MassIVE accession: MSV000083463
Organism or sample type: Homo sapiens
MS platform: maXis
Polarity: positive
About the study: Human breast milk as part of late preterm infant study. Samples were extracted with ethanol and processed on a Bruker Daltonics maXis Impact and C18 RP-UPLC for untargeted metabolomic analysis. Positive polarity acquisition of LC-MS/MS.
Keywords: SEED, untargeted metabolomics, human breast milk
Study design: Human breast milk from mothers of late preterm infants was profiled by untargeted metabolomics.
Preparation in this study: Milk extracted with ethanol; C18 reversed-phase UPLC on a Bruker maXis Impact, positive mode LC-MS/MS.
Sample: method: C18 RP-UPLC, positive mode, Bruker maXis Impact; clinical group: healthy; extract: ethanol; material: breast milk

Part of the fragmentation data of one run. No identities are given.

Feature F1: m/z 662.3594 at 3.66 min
strong (>30%): 185.0928 263.1392 268.1307 286.1408 381.2120 399.2240
medium (5-30%): 157.0973 181.0992 199.1091 242.1158 250.1192 258.1442 264.1456 269.1341 287.1436 353.2196 363.2067 371.2303 382.2227 400.2265 622.0334 662.3568

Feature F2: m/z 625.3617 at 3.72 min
strong (>30%): 622.0291
medium (5-30%): 540.0056 623.0326
weak (<5%): 393.9719 475.9930 477.9900 541.0073 558.0162

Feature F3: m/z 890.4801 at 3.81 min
strong (>30%): 215.1391 372.1534
medium (5-30%): 132.0774 199.1434 216.1411 243.1115 373.1515 378.2050 464.2261 468.2111 485.2323 598.3214 644.8398 645.3350 645.8408 691.3535 701.3647 740.3691 782.9169 783.4064 804.4389 890.4670

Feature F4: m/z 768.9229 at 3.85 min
strong (>30%): 215.1393
medium (5-30%): 136.0749 216.1425 243.1341 338.2058 356.2203 378.2017 464.2217 740.3757
weak (<5%): 86.0977 110.0691 199.1803 244.1479 341.2205 353.1916 523.7854 566.3301 577.3002 580.3281 580.8227 583.3500 691.3524

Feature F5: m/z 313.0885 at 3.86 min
strong (>30%): 156.0116 156.0774
medium (5-30%): 92.0500 108.0443 154.0623 155.0687 157.0794 173.0588 218.0242 245.1030 311.0811
weak (<5%): 109.0472 125.0572 127.0518 141.0538 157.0123 230.0832 246.1073

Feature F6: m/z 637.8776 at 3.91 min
strong (>30%): 187.1084 453.2479
medium (5-30%): 101.0701 183.1472 188.1097 209.0926 211.1452 226.1210 282.1825 297.1457 340.1607 395.2668 410.2380 425.2510 454.2542 538.3304 566.3267 567.3303
weak (<5%): 228.1333 340.2133 521.3032 539.3383

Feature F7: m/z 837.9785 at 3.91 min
strong (>30%): 169.1340 171.1504 199.1445 226.1194 244.1651 584.3079 584.8073 682.3703 682.8735
medium (5-30%): 197.1307 198.1272 200.1466 211.1447 310.2125 312.2300 409.2801 508.3472 585.3083 683.3716 738.9077 739.4129 837.9780

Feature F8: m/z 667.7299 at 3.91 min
strong (>30%): 622.0310
medium (5-30%): 185.1632 213.1598 215.1398 226.1184 310.2166 354.1734 365.1980 453.2452 564.3204 621.9686 623.0308 663.3876
weak (<5%): 243.1446

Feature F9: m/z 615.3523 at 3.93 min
strong (>30%): 263.1396
medium (5-30%): 70.0652 169.1339 197.1294 201.1072 229.1020 264.1438 310.2127 328.1698
weak (<5%): 86.0948 104.0535 129.1002 199.1091 217.1362 242.1866 268.1303 312.1949 329.1710 441.2558 527.3210 549.8275 569.3519

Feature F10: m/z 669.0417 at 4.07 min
strong (>30%): 215.1385 622.0303
medium (5-30%): 86.0982 110.0738 132.0773 136.0767 199.1815 216.1393 227.1758 263.1379 372.1563 464.2316 485.2414 553.2977 598.3292 623.0346
weak (<5%): 341.2256

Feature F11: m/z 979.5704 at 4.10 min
strong (>30%): 215.1391
medium (5-30%): 226.1207 300.1734 354.1742 355.1832 369.1970 387.2032 453.2462 468.2624 486.2675 513.7903 514.2848 552.3152 682.3776 766.4575 789.4382 789.9365 812.4373 856.5002 857.0091 908.1985 956.0619

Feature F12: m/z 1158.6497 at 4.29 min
strong (>30%): 199.1818 215.1374 227.1763 426.2402 572.3276 711.4032 784.9399 785.4473 862.4788 871.0054 952.5317 953.0383 1143.6536 1144.6561 1158.6489
medium (5-30%): 86.0961 378.2044 415.2553 666.3546 814.9648 824.4845 937.5723

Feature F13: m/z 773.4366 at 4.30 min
strong (>30%): 215.1407
medium (5-30%): 86.0959 136.0757 200.1024 216.1450 258.1155 313.1862 336.1641 372.1477 378.2019 391.2402 426.2721 446.7418 455.7549 464.2208 485.2409 577.3070 598.3187 691.3496
weak (<5%): 296.1643 409.2388 568.8378

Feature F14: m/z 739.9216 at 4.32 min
strong (>30%): 187.1082
medium (5-30%): 177.1021 183.1499 188.1124 205.0995 211.1454 226.1183 297.1554 298.1415 318.1846 340.1617 410.2381 425.2552 453.2474 523.3221 566.3290 567.3374 596.3400
weak (<5%): 200.1036 209.0951 426.2693 454.2484

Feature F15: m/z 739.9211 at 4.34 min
strong (>30%): 187.1074
medium (5-30%): 177.1011 183.1523 188.1134 205.0979 211.1468 226.1215 282.1840 297.1566 298.1452 340.1617 341.1639 410.2489 425.2551 453.2460 538.3344 566.3307 567.3333 596.3362
weak (<5%): 200.1105 408.2589 523.3209

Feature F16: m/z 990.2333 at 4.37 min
strong (>30%): 215.1402
medium (5-30%): 136.0765 216.1424 378.2056 390.2311 425.7491 455.2798 482.2949
weak (<5%): 379.2094 426.2469 464.2311 538.8293 539.3404 577.3100 578.2654 595.3724 595.8675 691.3587 716.9282 780.9507 837.9947 894.5359

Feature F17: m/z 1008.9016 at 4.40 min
strong (>30%): 215.1391
medium (5-30%): 169.1321 183.1513 200.1044 211.1452 216.1428 280.1671 282.1814 286.1777 313.1916 426.2362 426.2708 496.3136 497.3183
weak (<5%): 86.0963 197.1245 297.2002 298.1802 410.2434 512.2908 539.3551 883.4879

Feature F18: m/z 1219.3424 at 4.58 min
strong (>30%): 381.2506 409.2452 410.2484 426.2354 522.3324 784.9422 785.4424 862.4771 1143.6504
medium (5-30%): 86.0977 205.1188 296.1611 298.1777 415.2574 485.2372 572.3319 636.3703 764.4305 863.4849 893.4733 1006.5578 1144.6492

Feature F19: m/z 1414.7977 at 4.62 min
strong (>30%): 183.1508 211.1455 213.1599 310.2137 423.2968 453.2484 552.3145
medium (5-30%): 185.1633 226.1186 311.2160 354.1795 395.3011 424.2987 553.3185 862.4766 893.5253 894.0219 974.6077 1143.6522 1361.2557 1361.5181 1414.8118

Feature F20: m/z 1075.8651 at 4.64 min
strong (>30%): 215.1402
medium (5-30%): 136.0753 183.1513 187.1060 211.1462 213.1564 216.1427 226.1205 310.2144 354.1784 378.1988 379.2037 423.2968 453.2464 552.3093 691.3521
weak (<5%): 137.0800 245.1322 436.2532 578.2971 682.8818 937.0155

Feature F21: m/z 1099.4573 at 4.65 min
strong (>30%): 169.1337 183.1499 205.1206 211.1450 226.1186 272.1786 280.1643 298.1778 300.1711 354.1776 369.1957 387.2048 426.2364 453.2469 468.2599 486.2702 552.3185 572.3286 572.8291 679.9177 862.4835 873.5541

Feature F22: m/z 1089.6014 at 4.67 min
strong (>30%): 187.1085 410.2421 596.3402
medium (5-30%): 183.1502 188.1100 209.0950 211.1479 229.1177 282.1818 297.1566 298.1445 299.2092 315.1674 326.1660 411.2455 439.2586 453.2489 523.3244 597.3447 903.4598 1016.5501 1017.5434

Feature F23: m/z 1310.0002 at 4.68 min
strong (>30%): 215.1394
medium (5-30%): 216.1414 378.2018 379.2078 387.2034 468.2612 906.0377
weak (<5%): 136.0750 226.1158 226.1559 300.1698 354.1814 369.1906 453.2453 464.2304 740.3798 856.4865 906.5115 954.5018 955.5476 956.0609 1068.5511

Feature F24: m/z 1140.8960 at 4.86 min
strong (>30%): 183.1497 211.1457 226.1191 323.1732 327.1693 354.1776 355.2357 436.2549 511.2875 624.3708 696.4156 697.3690 1051.5901
medium (5-30%): 339.2040 408.2550 426.2379 453.2471 572.3304 784.9431 862.4733 946.5353 1052.5962

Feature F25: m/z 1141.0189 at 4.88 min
strong (>30%): 183.1502 226.1205 323.1713 327.1682 354.1793 436.2549 511.2867 624.3713 862.4744 1051.5923
medium (5-30%): 198.1270 280.1644 309.1583 325.1883 355.2370 426.2360 453.2513 572.3322 697.3752 729.4072 784.9473 1052.6034

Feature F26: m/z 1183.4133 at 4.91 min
strong (>30%): 438.2363
medium (5-30%): 183.1499 211.1441 226.1195 323.1721 324.1723 327.1668 341.1825 436.2537 439.2374 440.2432 470.2432 511.2885 598.3030 601.2952 624.3712 697.3751 1059.6228 1060.6172 1078.6017
weak (<5%): 101.0701 1061.6243

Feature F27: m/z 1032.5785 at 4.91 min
strong (>30%): 226.1200 436.2544 458.2625
medium (5-30%): 183.1512 198.1252 211.1439 227.1238 327.1690 339.2082 342.1861 408.2598 437.2560 440.2540 459.2668 470.2390 488.2178 598.2997 601.3032 668.4006 669.3930 893.5032 894.5203

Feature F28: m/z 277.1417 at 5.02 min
strong (>30%): 201.0470 219.0581
medium (5-30%): 173.0532 202.0454 220.0592 277.1400

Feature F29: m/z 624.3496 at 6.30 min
strong (>30%): 622.0286
medium (5-30%): 540.0057
weak (<5%): 477.9899 558.0172

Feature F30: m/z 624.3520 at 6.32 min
strong (>30%): 622.0284
medium (5-30%): 540.0064
weak (<5%): 393.9713 475.9932 477.9890 558.0164
